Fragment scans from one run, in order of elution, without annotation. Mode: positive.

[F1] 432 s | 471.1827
# m/z (Th) | RelativeIntensity
469.3892 | 87
469.3808 | 91
468.4308 | 68
468.2995 | 61
468.2478 | 68
429.3709 | 66
410.2014 | 73
385.1993 | 62
370.2981 | 57
348.2652 | 61
303.1389 | 100
273.1467 | 62
270.9870 | 77
197.1225 | 98
142.9695 | 62
142.9410 | 61
128.0618 | 62
121.0645 | 87

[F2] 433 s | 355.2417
# m/z (Th) | RelativeIntensity
353.3936 | 16
353.3113 | 16
353.2627 | 16
345.2191 | 16
338.3403 | 100
331.3003 | 26
321.3177 | 34
303.3059 | 17
297.3631 | 18
295.2866 | 17
261.0492 | 15
249.1913 | 15
193.9225 | 16
171.1199 | 18
168.1421 | 17
135.1190 | 16
129.0747 | 15
127.0929 | 17

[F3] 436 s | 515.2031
# m/z (Th) | RelativeIntensity
515.1986 | 62
513.3259 | 69
512.4291 | 72
503.2138 | 72
497.9424 | 66
495.3303 | 60
483.3002 | 82
482.8293 | 77
457.3401 | 62
421.4250 | 68
280.1168 | 75
189.0460 | 62
188.1115 | 75
184.0183 | 62
175.0759 | 63
166.0894 | 100
164.9271 | 69
152.9084 | 98

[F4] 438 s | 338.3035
# m/z (Th) | RelativeIntensity
327.4013 | 10
325.2014 | 69
322.3262 | 73
303.3053 | 40
277.2401 | 95
277.2160 | 50
269.1557 | 69
170.1531 | 66
156.9481 | 52
135.0035 | 16
112.1234 | 100
79.9687 | 10

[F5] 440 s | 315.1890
# m/z (Th) | RelativeIntensity
313.3615 | 44
313.2699 | 53
313.2135 | 65
312.3829 | 55
304.0336 | 26
295.0244 | 9
261.7863 | 100
233.1185 | 62
211.0271 | 45
145.8150 | 64
139.9073 | 86

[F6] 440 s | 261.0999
# m/z (Th) | RelativeIntensity
259.1560 | 36
259.0823 | 100
215.1752 | 66
184.1426 | 74
183.1825 | 11
177.9152 | 55
148.0171 | 60
132.9927 | 85

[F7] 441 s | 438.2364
# m/z (Th) | RelativeIntensity
436.3598 | 80
435.3669 | 82
429.2970 | 88
427.7893 | 90
399.2607 | 86
397.1890 | 100
384.0444 | 82
330.1835 | 94
313.2664 | 92
311.2937 | 88
309.1906 | 86
285.2830 | 94
273.0516 | 86
216.0987 | 78
197.0919 | 76
177.1120 | 84
133.0638 | 98
107.9924 | 90

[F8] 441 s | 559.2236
# m/z (Th) | RelativeIntensity
557.3004 | 77
477.1389 | 63
455.3315 | 70
449.1177 | 88
439.3162 | 79
438.1699 | 100
363.1646 | 72
304.2245 | 68
297.9404 | 72
285.1822 | 70
271.1936 | 68
270.9741 | 61
239.0901 | 60
175.8800 | 65
169.0260 | 95
142.9399 | 89
122.9879 | 63
107.0103 | 79

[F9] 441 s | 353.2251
# m/z (Th) | RelativeIntensity
351.3061 | 74
351.2760 | 57
351.1832 | 67
338.3491 | 78
331.8961 | 85
331.3041 | 100
314.2852 | 67
313.2951 | 90
313.1819 | 62
293.0113 | 58
289.2527 | 47
235.8091 | 49
225.8688 | 61
225.1546 | 51
139.1481 | 61
128.9574 | 54
125.0866 | 65
95.0316 | 62

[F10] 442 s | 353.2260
# m/z (Th) | RelativeIntensity
350.7468 | 26
338.3430 | 100
332.7158 | 25
331.3061 | 57
322.7480 | 31
313.2974 | 38
306.2618 | 27
301.1536 | 30
283.1761 | 27
279.9006 | 31
255.1894 | 29
223.1525 | 34
218.1747 | 28
197.2343 | 32
171.1201 | 31
160.1341 | 28
143.0910 | 28
113.1265 | 25

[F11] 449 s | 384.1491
# m/z (Th) | RelativeIntensity
382.2947 | 71
381.9373 | 58
368.4214 | 81
368.4106 | 60
368.3886 | 100
353.3454 | 71
340.0479 | 65
324.3300 | 53
322.9232 | 69
313.0937 | 56
275.8932 | 58
254.0367 | 81
242.8183 | 48
215.0555 | 66
157.9769 | 48
156.9631 | 56
125.0977 | 69
124.9686 | 47

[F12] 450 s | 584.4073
# m/z (Th) | RelativeIntensity
581.3242 | 58
568.0008 | 72
565.0452 | 83
555.9246 | 100
501.3775 | 88
444.1591 | 82
399.2923 | 77
345.7520 | 63
326.2070 | 91
312.2985 | 71
285.2761 | 69
281.0236 | 66
270.9838 | 66
265.1454 | 91
199.1308 | 62
177.1172 | 68
173.0806 | 89
161.1389 | 71

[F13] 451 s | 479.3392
# m/z (Th) | RelativeIntensity
477.3128 | 34
460.2731 | 36
457.0810 | 36
442.2197 | 36
435.3638 | 100
435.2174 | 38
405.1953 | 38
391.3360 | 34
329.3053 | 33
319.2079 | 44
306.1087 | 40
283.1836 | 46
221.1402 | 43
195.1189 | 36
185.0050 | 33
172.9917 | 33
136.8806 | 46
133.0843 | 58

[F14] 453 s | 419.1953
# m/z (Th) | RelativeIntensity
417.3788 | 33
417.2533 | 25
417.0575 | 20
416.3296 | 18
401.3230 | 28
376.1726 | 32
372.3306 | 23
353.3306 | 17
353.2613 | 30
340.2976 | 18
340.0076 | 9
339.2862 | 100
326.9839 | 28
312.2986 | 28
246.9757 | 4
236.2157 | 40
158.9313 | 31
142.0598 | 12

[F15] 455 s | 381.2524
# m/z (Th) | RelativeIntensity
379.2895 | 39
379.2430 | 63
379.1228 | 63
363.2363 | 67
362.3456 | 54
343.1408 | 83
336.3224 | 91
316.0052 | 100
313.8687 | 33
303.8842 | 13
281.1902 | 50
201.0391 | 35
174.2264 | 65
151.8668 | 67

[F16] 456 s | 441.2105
# m/z (Th) | RelativeIntensity
439.3490 | 100
439.2406 | 57
438.2444 | 51
423.3102 | 63
406.3773 | 61
394.9775 | 58
386.9547 | 43
381.3017 | 66
376.2030 | 59
343.9928 | 57
323.2270 | 53
310.7669 | 55
307.9459 | 59
304.9747 | 54
296.9036 | 63
259.1654 | 49
206.8104 | 50
173.0883 | 55

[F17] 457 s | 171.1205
# m/z (Th) | RelativeIntensity
126.0006 | 41
124.0560 | 15
117.9386 | 100

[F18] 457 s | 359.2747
# m/z (Th) | RelativeIntensity
357.1485 | 18
342.3140 | 23
341.3053 | 100
315.9203 | 19
294.9387 | 23
286.2784 | 25
285.2726 | 17
267.2665 | 68
259.0148 | 20
195.1326 | 30
186.9887 | 17
141.1693 | 17
137.1366 | 27
136.0552 | 32
123.1136 | 18
111.9401 | 24
109.1056 | 24
99.0813 | 20

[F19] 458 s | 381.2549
# m/z (Th) | RelativeIntensity
379.2817 | 71
379.2197 | 70
363.7902 | 29
343.1002 | 52
321.1375 | 100
321.0233 | 59
129.9625 | 91

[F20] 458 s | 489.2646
# m/z (Th) | RelativeIntensity
487.3904 | 73
487.3120 | 64
486.8502 | 69
469.9113 | 100
461.1953 | 75
449.7753 | 55
429.2553 | 84
418.2568 | 73
406.2971 | 55
360.2123 | 89
313.3119 | 82
304.0889 | 67
276.1642 | 85
272.7390 | 69
271.9902 | 73
263.2466 | 91
245.1338 | 96
158.9612 | 87

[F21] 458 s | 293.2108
# m/z (Th) | RelativeIntensity
274.2330 | 10
273.2124 | 9
273.0875 | 9
272.9526 | 8
242.0498 | 5
201.7932 | 6
182.1443 | 11
161.0757 | 12
160.1353 | 100
158.9738 | 6
153.1274 | 9
142.1284 | 5
140.1073 | 10
124.0382 | 9

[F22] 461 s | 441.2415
# m/z (Th) | RelativeIntensity
438.7898 | 32
434.2953 | 34
405.2825 | 39
382.2957 | 56
377.1682 | 28
372.9944 | 33
369.2758 | 30
361.3318 | 72
351.1972 | 43
331.8047 | 41
320.9374 | 28
278.9520 | 33
243.9355 | 28
226.2303 | 36
173.1300 | 30
152.1120 | 40
151.0963 | 100
133.0865 | 37

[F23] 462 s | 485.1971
# m/z (Th) | RelativeIntensity
483.3658 | 84
483.3002 | 67
482.5262 | 65
469.3593 | 63
448.7968 | 77
447.7940 | 100
405.3671 | 93
361.0550 | 67
358.3791 | 58
337.1111 | 63
331.2435 | 84
275.2225 | 65
245.1494 | 79
231.0630 | 98
229.1131 | 86
227.1264 | 77
217.1880 | 74
185.0833 | 68

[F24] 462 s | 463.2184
# m/z (Th) | RelativeIntensity
460.7894 | 25
460.3281 | 15
434.9015 | 19
421.3473 | 26
396.3312 | 16
384.3157 | 19
383.3197 | 100
382.8321 | 16
347.2076 | 31
322.2403 | 19
305.2108 | 20
297.0786 | 16
291.9798 | 21
270.3125 | 17
267.1776 | 32
240.8439 | 18
177.1136 | 25
135.0196 | 24

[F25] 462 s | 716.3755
# m/z (Th) | RelativeIntensity
714.5607 | 79
714.4664 | 82
713.0756 | 86
709.4084 | 71
699.4211 | 100
690.4142 | 92
680.9877 | 71
671.4404 | 64
632.3630 | 89
607.9186 | 71
485.2489 | 64
481.3554 | 76
447.9119 | 67
409.9716 | 61
289.1576 | 74
210.0048 | 83
163.0770 | 67
109.1077 | 73

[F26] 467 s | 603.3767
# m/z (Th) | RelativeIntensity
601.3762 | 60
601.0395 | 56
600.7029 | 83
584.3983 | 57
547.6224 | 59
535.3699 | 59
522.8055 | 92
521.3596 | 59
505.3496 | 87
427.3566 | 59
411.2093 | 57
357.2610 | 84
326.9007 | 63
321.9366 | 59
271.1670 | 65
243.7896 | 68
221.0703 | 75
199.0969 | 100

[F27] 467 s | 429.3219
# m/z (Th) | RelativeIntensity
427.3383 | 89
427.3047 | 100
427.0687 | 33
426.9084 | 42
411.3880 | 33
411.3617 | 32
408.1804 | 30
349.2126 | 54
345.2708 | 33
332.2655 | 35
325.2442 | 31
317.2338 | 31
315.2132 | 37
210.9430 | 39
149.0185 | 30
135.0080 | 40
134.9687 | 33
117.0434 | 37

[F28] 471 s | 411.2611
# m/z (Th) | RelativeIntensity
409.3105 | 45
398.2068 | 55
371.1596 | 85
364.0061 | 90
359.7135 | 65
357.3510 | 60
341.8919 | 73
329.2361 | 57
325.2978 | 57
286.8373 | 68
277.2032 | 62
251.1847 | 100
243.0846 | 40
237.1673 | 72
199.0041 | 60
184.8910 | 67
179.1726 | 77
135.0056 | 82

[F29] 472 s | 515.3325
# m/z (Th) | RelativeIntensity
513.5511 | 95
513.3677 | 76
504.7370 | 80
495.3966 | 75
495.3434 | 100
406.4174 | 93
395.2227 | 75
390.1987 | 67
384.4651 | 73
339.3837 | 93
315.2132 | 67
313.9991 | 73
282.9615 | 98
259.1621 | 75
253.0764 | 82
187.2282 | 71
144.0827 | 93
133.0855 | 100

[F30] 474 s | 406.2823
# m/z (Th) | RelativeIntensity
403.2190 | 39
399.0739 | 41
389.3860 | 44
368.4015 | 52
364.3374 | 72
363.2822 | 36
360.3214 | 42
337.0786 | 72
270.9823 | 41
260.0057 | 40
221.1802 | 39
216.1397 | 44
211.2498 | 50
196.1237 | 38
195.1242 | 100
171.0708 | 50
135.0013 | 50
133.0893 | 51

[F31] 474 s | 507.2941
# m/z (Th) | RelativeIntensity
505.3213 | 82
504.8167 | 42
504.3143 | 82
504.3078 | 100
474.3178 | 55
467.3186 | 52
433.2478 | 45
427.3472 | 47
396.2287 | 46
394.2902 | 39
357.3368 | 44
322.7446 | 44
276.1579 | 40
270.9938 | 41
221.1373 | 40
177.1067 | 38
168.1037 | 42
130.9331 | 43

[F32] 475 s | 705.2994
# m/z (Th) | RelativeIntensity
703.3981 | 25
689.4632 | 22
639.8616 | 22
586.4363 | 26
585.4313 | 100
541.4028 | 21
515.8359 | 25
472.3649 | 20
361.2783 | 24
361.2367 | 23
327.1385 | 25
288.2077 | 21
281.0936 | 20
265.2458 | 26
264.2583 | 20
263.0369 | 22
239.0823 | 22
154.0992 | 20

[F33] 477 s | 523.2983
# m/z (Th) | RelativeIntensity
521.4235 | 19
521.3419 | 100
520.5833 | 18
475.2930 | 20
455.1385 | 19
424.3346 | 18
419.2220 | 22
418.2895 | 30
415.9728 | 26
375.1040 | 26
365.2302 | 27
303.7213 | 20
290.1636 | 21
283.1826 | 21
267.1484 | 24
186.8445 | 17
167.0782 | 20
119.8937 | 20

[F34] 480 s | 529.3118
# m/z (Th) | RelativeIntensity
529.3133 | 61
527.4363 | 67
527.3063 | 61
526.3699 | 97
526.2875 | 53
511.3846 | 64
509.3930 | 73
496.3185 | 100
489.2990 | 74
469.8251 | 94
433.0817 | 53
414.9061 | 53
409.2427 | 56
339.2849 | 67
221.2569 | 71
207.1396 | 77
173.0831 | 52
122.1045 | 59

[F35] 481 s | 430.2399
# m/z (Th) | RelativeIntensity
428.4026 | 64
427.8090 | 59
427.3440 | 73
427.2888 | 100
419.3076 | 71
409.2710 | 84
404.2022 | 59
352.0971 | 59
312.2985 | 70
311.2951 | 99
256.1789 | 60
235.1159 | 56
226.9523 | 61
216.1278 | 69
210.1174 | 83
207.1025 | 53
191.1120 | 69
135.0035 | 56

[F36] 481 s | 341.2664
# m/z (Th) | RelativeIntensity
341.2682 | 53
339.2894 | 100
339.2520 | 22
339.1842 | 27
333.7328 | 33
301.1501 | 33
299.2916 | 23
286.2786 | 22
267.2688 | 35
199.1729 | 25
158.0219 | 17
135.0035 | 30
89.9738 | 36

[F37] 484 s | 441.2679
# m/z (Th) | RelativeIntensity
441.2689 | 47
439.3633 | 37
439.3345 | 100
408.2810 | 42
399.2444 | 32
383.3151 | 50
381.3017 | 54
371.1677 | 41
362.3607 | 37
315.9875 | 28
267.7894 | 27
215.1809 | 41
183.1339 | 34
155.0740 | 35
151.1565 | 42
135.0081 | 48
105.0697 | 35
98.8913 | 54

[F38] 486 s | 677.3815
# m/z (Th) | RelativeIntensity
675.4655 | 77
675.4109 | 53
675.3610 | 56
650.9218 | 51
634.4308 | 54
613.3320 | 69
593.1521 | 57
526.2369 | 67
425.4538 | 100
408.2324 | 57
406.9445 | 56
380.0374 | 61
351.0667 | 61
288.9611 | 53
252.8863 | 59
249.1126 | 51
228.2071 | 64
226.9463 | 63

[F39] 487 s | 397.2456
# m/z (Th) | RelativeIntensity
395.3643 | 100
395.3055 | 75
395.2738 | 88
395.2382 | 80
377.2494 | 35
357.1404 | 82
352.9746 | 62
334.3761 | 55
319.9330 | 15
313.2059 | 95
304.9672 | 47
278.7061 | 30
275.9027 | 80
270.9827 | 90
243.2119 | 73
160.1273 | 15

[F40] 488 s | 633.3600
# m/z (Th) | RelativeIntensity
631.4725 | 100
617.6960 | 76
615.2651 | 59
612.0490 | 99
603.7006 | 62
588.9090 | 62
570.8344 | 62
558.9255 | 68
469.3370 | 57
465.1560 | 58
408.9200 | 70
399.3193 | 57
373.0250 | 65
354.3253 | 55
330.9714 | 65
314.9973 | 57
271.0782 | 69
253.2027 | 55

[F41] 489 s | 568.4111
# m/z (Th) | RelativeIntensity
553.4537 | 29
552.4489 | 34
551.4495 | 100
543.2162 | 24
477.0510 | 22
391.2289 | 21
369.9644 | 20
362.9269 | 22
357.3586 | 21
327.2027 | 23
325.7825 | 25
273.1463 | 23
270.9800 | 22
239.1512 | 20
226.9492 | 19
223.1104 | 22
221.1382 | 30
155.1804 | 19

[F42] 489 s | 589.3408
# m/z (Th) | RelativeIntensity
587.4040 | 94
550.3542 | 100
541.2839 | 68
490.3995 | 61
471.3526 | 54
456.8375 | 54
433.8849 | 56
426.3490 | 57
421.2651 | 53
412.9015 | 56
370.1329 | 76
335.2900 | 60
315.2200 | 65
315.0073 | 85
293.1878 | 61
270.9833 | 58
241.9195 | 57
125.1019 | 71

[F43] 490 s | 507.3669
# m/z (Th) | RelativeIntensity
505.1748 | 23
505.1146 | 32
504.2940 | 24
463.3896 | 24
419.4006 | 20
381.2968 | 24
332.1491 | 20
331.1453 | 31
314.2986 | 26
313.3010 | 56
283.1783 | 96
221.1382 | 56
177.1144 | 54
169.2171 | 31
166.9520 | 30
155.1828 | 28
133.0861 | 100
131.1606 | 27

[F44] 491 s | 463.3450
# m/z (Th) | RelativeIntensity
463.3484 | 34
461.2930 | 35
419.3721 | 34
400.8918 | 35
385.2260 | 39
376.3648 | 38
370.9181 | 40
325.0502 | 37
314.3091 | 34
269.2271 | 34
240.1441 | 38
239.1530 | 100
235.7872 | 38
177.1123 | 47
163.0235 | 34
135.0102 | 33
133.0901 | 72
117.0907 | 37

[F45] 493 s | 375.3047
# m/z (Th) | RelativeIntensity
373.1364 | 26
373.1073 | 34
341.1048 | 14
331.3190 | 20
315.2234 | 17
313.3149 | 25
309.9916 | 22
307.9803 | 43
269.2857 | 41
255.7135 | 9
242.0184 | 28
178.0847 | 26
175.1519 | 34
153.0312 | 11
152.0996 | 30
151.1008 | 100
133.0914 | 43
125.1486 | 43

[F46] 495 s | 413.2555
# m/z (Th) | RelativeIntensity
411.3422 | 100
411.3043 | 41
411.2417 | 35
410.3705 | 23
396.4242 | 36
377.1995 | 22
374.2102 | 56
374.1564 | 38
360.8962 | 28
353.2868 | 50
297.2157 | 33
260.9464 | 48
242.8461 | 31
217.8807 | 6
193.7813 | 34
146.9850 | 6
136.0389 | 44

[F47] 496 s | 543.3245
# m/z (Th) | RelativeIntensity
540.3549 | 42
523.9944 | 63
511.8170 | 38
499.2403 | 38
459.9444 | 45
408.9439 | 52
403.2388 | 59
392.1395 | 38
371.1587 | 49
353.3118 | 42
329.2404 | 51
311.1953 | 44
270.9788 | 100
226.9497 | 57
215.0556 | 44
213.7502 | 50
209.1149 | 54
207.0997 | 43

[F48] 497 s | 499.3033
# m/z (Th) | RelativeIntensity
499.3045 | 60
497.3031 | 62
497.2369 | 87
496.8594 | 98
496.8284 | 60
496.3446 | 89
496.2963 | 81
496.2554 | 66
495.8502 | 87
466.6515 | 100
462.0889 | 68
459.3040 | 59
433.2100 | 74
389.1814 | 59
362.9335 | 81
226.9529 | 83
177.8381 | 83
134.9757 | 83

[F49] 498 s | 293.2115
# m/z (Th) | RelativeIntensity
291.2255 | 7
275.7180 | 3
274.2234 | 11
273.2195 | 10
234.2043 | 11
203.1381 | 9
161.9203 | 7
161.1381 | 30
160.1352 | 100
158.9637 | 28
158.2045 | 13
143.1432 | 5
142.1266 | 12
120.9221 | 14
116.9768 | 8
112.1149 | 5
82.9099 | 14

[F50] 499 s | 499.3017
# m/z (Th) | RelativeIntensity
497.3915 | 43
497.3580 | 44
496.8413 | 42
496.3322 | 100
495.8352 | 49
479.9546 | 58
466.3159 | 49
462.2211 | 40
430.8892 | 40
426.7602 | 38
420.3754 | 40
419.3478 | 47
359.9515 | 49
269.0020 | 40
241.9629 | 43
226.9510 | 61
195.1198 | 50
121.8868 | 44

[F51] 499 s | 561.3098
# m/z (Th) | RelativeIntensity
559.3845 | 63
558.4556 | 54
558.4047 | 82
539.0087 | 58
493.3743 | 61
425.1051 | 72
404.9262 | 70
381.2954 | 67
360.9035 | 58
359.0233 | 67
299.1123 | 65
294.7130 | 67
287.9743 | 84
254.2807 | 68
252.8864 | 67
197.9781 | 54
135.0126 | 61
108.9476 | 100

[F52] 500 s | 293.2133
# m/z (Th) | RelativeIntensity
291.1945 | 11
275.1925 | 11
274.2162 | 6
273.2220 | 9
244.8812 | 10
230.9175 | 8
226.9552 | 12
178.1937 | 12
162.0468 | 7
161.1369 | 25
160.9594 | 7
160.1369 | 100
159.2095 | 7
158.9736 | 15
151.9746 | 11
142.1235 | 9
118.1309 | 18

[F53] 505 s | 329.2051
# m/z (Th) | RelativeIntensity
327.3868 | 56
327.1852 | 75
327.1565 | 51
304.2903 | 62
286.2829 | 72
285.2843 | 59
268.2684 | 71
241.0323 | 59
233.1549 | 84
173.1381 | 82
163.1508 | 66
127.1514 | 100

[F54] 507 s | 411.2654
# m/z (Th) | RelativeIntensity
409.3393 | 100
409.2950 | 63
409.1782 | 53
396.4026 | 58
373.2601 | 73
351.8767 | 53
336.1910 | 76
297.9676 | 69
272.9362 | 56
270.3161 | 56
266.3098 | 10
249.7603 | 66
203.8847 | 68
142.1213 | 56

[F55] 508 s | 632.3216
# m/z (Th) | RelativeIntensity
630.4630 | 20
629.4139 | 17
620.0980 | 15
599.8890 | 17
599.4005 | 22
598.9004 | 65
598.3941 | 100
577.3846 | 18
563.8489 | 21
554.3770 | 17
552.4623 | 22
551.4338 | 15
430.9061 | 18
251.0167 | 23
229.1703 | 18
227.9519 | 18
226.9549 | 16
158.9646 | 19

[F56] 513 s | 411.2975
# m/z (Th) | RelativeIntensity
408.2653 | 21
403.9423 | 51
394.4164 | 43
393.3422 | 44
380.7638 | 37
366.9742 | 44
365.4434 | 100
348.3248 | 44
345.2749 | 25
312.7101 | 57
270.3192 | 60
252.8709 | 60
191.1257 | 60
146.0602 | 33
135.0036 | 54

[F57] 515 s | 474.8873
# m/z (Th) | RelativeIntensity
473.3435 | 45
473.3045 | 29
473.2086 | 26
472.8061 | 23
455.3805 | 32
409.2830 | 30
406.9567 | 50
364.8728 | 22
339.0651 | 21
338.9625 | 24
336.7569 | 27
334.1909 | 25
271.9870 | 24
270.9761 | 100
269.0871 | 25
262.7239 | 21
226.9505 | 28
223.1137 | 25

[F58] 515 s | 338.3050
# m/z (Th) | RelativeIntensity
321.3161 | 100
320.3172 | 46
303.3006 | 84
301.9171 | 46
251.2438 | 60
249.1946 | 60
240.2310 | 48
226.9586 | 41
198.1912 | 49
185.0347 | 42
184.1722 | 58
172.1211 | 43
170.1557 | 66
166.1638 | 65
162.0495 | 40
158.0144 | 54
156.1389 | 51
135.0058 | 48

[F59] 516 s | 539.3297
# m/z (Th) | RelativeIntensity
537.3842 | 28
537.2820 | 34
536.3252 | 39
497.1783 | 29
466.4016 | 29
444.9556 | 38
405.2344 | 38
404.9066 | 28
397.3416 | 32
343.9149 | 32
338.9949 | 37
332.9547 | 38
294.9828 | 30
270.9780 | 100
266.2510 | 37
197.9808 | 33
135.0023 | 68
131.0740 | 41

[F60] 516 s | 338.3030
# m/z (Th) | RelativeIntensity
321.3761 | 68
321.3196 | 100
305.2904 | 39
304.3075 | 38
282.2789 | 69
273.7617 | 39
270.9796 | 50
254.2457 | 38
226.2124 | 49
207.2139 | 40
178.1724 | 43
170.9715 | 41
153.1273 | 48
135.1212 | 48
135.0000 | 47
121.1124 | 51
109.1075 | 39
108.0935 | 41

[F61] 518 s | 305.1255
# m/z (Th) | RelativeIntensity
303.1409 | 83
273.1690 | 65
255.3094 | 12
178.0607 | 100

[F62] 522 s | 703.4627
# m/z (Th) | RelativeIntensity
701.4750 | 43
701.4562 | 58
700.7424 | 59
700.4526 | 44
699.5419 | 55
692.1614 | 45
648.3202 | 44
553.3932 | 43
430.9123 | 83
419.2543 | 42
418.2281 | 45
389.2990 | 43
383.0189 | 50
359.0310 | 63
350.0275 | 52
321.2443 | 47
270.9770 | 51
226.9522 | 100

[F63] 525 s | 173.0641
# m/z (Th) | RelativeIntensity
171.0655 | 100
146.1035 | 43
100.1081 | 41

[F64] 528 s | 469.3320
# m/z (Th) | RelativeIntensity
467.3820 | 69
467.2628 | 100
466.3238 | 44
434.2372 | 56
399.1922 | 53
384.1254 | 43
372.2568 | 47
332.9874 | 56
292.1835 | 49
287.9809 | 72
284.0569 | 58
268.7082 | 54
264.0799 | 43
239.1480 | 42
226.9522 | 44
200.0441 | 58
162.0163 | 50
123.1510 | 51

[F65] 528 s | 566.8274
# m/z (Th) | RelativeIntensity
564.4268 | 56
563.4156 | 40
523.8475 | 50
517.9387 | 37
501.9863 | 34
469.3759 | 47
432.9071 | 39
430.9114 | 73
430.8353 | 54
382.3762 | 60
382.3140 | 38
362.9325 | 42
335.1260 | 38
285.7463 | 48
285.2890 | 41
270.9734 | 46
226.9515 | 100
215.1777 | 37

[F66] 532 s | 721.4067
# m/z (Th) | RelativeIntensity
719.5888 | 70
719.5004 | 100
719.4607 | 35
718.5002 | 35
679.9232 | 39
654.5011 | 35
639.8508 | 39
610.9163 | 39
511.2401 | 45
498.9149 | 43
494.8739 | 38
425.3596 | 45
316.0262 | 37
309.9744 | 41
270.9789 | 58
249.1472 | 40
215.0932 | 35
205.1595 | 35

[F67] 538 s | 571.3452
# m/z (Th) | RelativeIntensity
569.3115 | 100
537.0096 | 28
523.9429 | 25
505.2192 | 26
504.8972 | 24
502.9094 | 24
482.3943 | 30
437.8772 | 26
388.2784 | 32
365.9410 | 26
315.1544 | 24
309.9741 | 24
299.9971 | 31
272.2004 | 54
270.9799 | 24
265.9750 | 38
231.2078 | 26
214.1543 | 29

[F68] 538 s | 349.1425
# m/z (Th) | RelativeIntensity
347.1678 | 100
347.0698 | 41
331.2574 | 41
307.2614 | 62
305.2381 | 49
296.1493 | 40
260.0788 | 28
248.1021 | 58
220.9340 | 58
218.1859 | 36
203.0782 | 48
160.0517 | 31
142.1211 | 48
129.9918 | 41
111.9042 | 29

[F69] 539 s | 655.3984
# m/z (Th) | RelativeIntensity
653.4331 | 100
605.8687 | 45
596.4813 | 42
518.9622 | 42
510.4259 | 43
452.3740 | 68
451.3871 | 84
450.9826 | 43
450.0238 | 48
315.2341 | 61
315.0097 | 78
289.1308 | 56
256.9594 | 41
255.2207 | 46
244.9778 | 52
226.9523 | 61
190.8614 | 57
135.0033 | 41

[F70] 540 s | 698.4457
# m/z (Th) | RelativeIntensity
696.6425 | 87
695.9783 | 57
695.6318 | 66
692.7482 | 68
661.4538 | 58
630.0782 | 71
566.8861 | 83
560.9465 | 74
518.9725 | 73
422.4550 | 71
406.9467 | 57
311.2947 | 56
298.0302 | 57
286.9571 | 77
226.9496 | 100
217.1030 | 56
135.0093 | 56
133.0775 | 60

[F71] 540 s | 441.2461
# m/z (Th) | RelativeIntensity
439.2619 | 54
439.1906 | 41
438.2361 | 53
410.3665 | 32
408.2529 | 66
407.2363 | 84
392.9513 | 54
381.2957 | 100
375.2118 | 34
372.1690 | 43
355.7695 | 31
323.2019 | 32
311.0968 | 66
236.9715 | 18
225.0708 | 38
216.9212 | 37
173.0753 | 31
161.1338 | 74

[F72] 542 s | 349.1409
# m/z (Th) | RelativeIntensity
347.2375 | 70
347.1704 | 68
347.1444 | 80
307.7573 | 38
307.2586 | 80
263.0948 | 50
236.9255 | 78
218.1627 | 46
211.2061 | 86
186.0755 | 74
178.9943 | 100

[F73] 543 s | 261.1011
# m/z (Th) | RelativeIntensity
259.1075 | 28
259.0837 | 100
247.1159 | 29
205.9783 | 54
200.1145 | 40
135.0079 | 38
134.9501 | 6

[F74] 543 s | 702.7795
# m/z (Th) | RelativeIntensity
700.5366 | 25
700.4764 | 26
700.0291 | 25
699.5296 | 100
699.3977 | 25
699.0292 | 42
671.3624 | 24
667.4032 | 26
634.8748 | 34
569.3048 | 24
566.9569 | 26
566.8967 | 32
564.0041 | 27
362.9329 | 24
285.0586 | 28
270.9932 | 25
226.9525 | 31
135.0057 | 29

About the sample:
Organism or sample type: Homo sapiens
MS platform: maXis
Extract: ethanol-water (1:1)
Clinical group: healthy
Material: skin swab
Method: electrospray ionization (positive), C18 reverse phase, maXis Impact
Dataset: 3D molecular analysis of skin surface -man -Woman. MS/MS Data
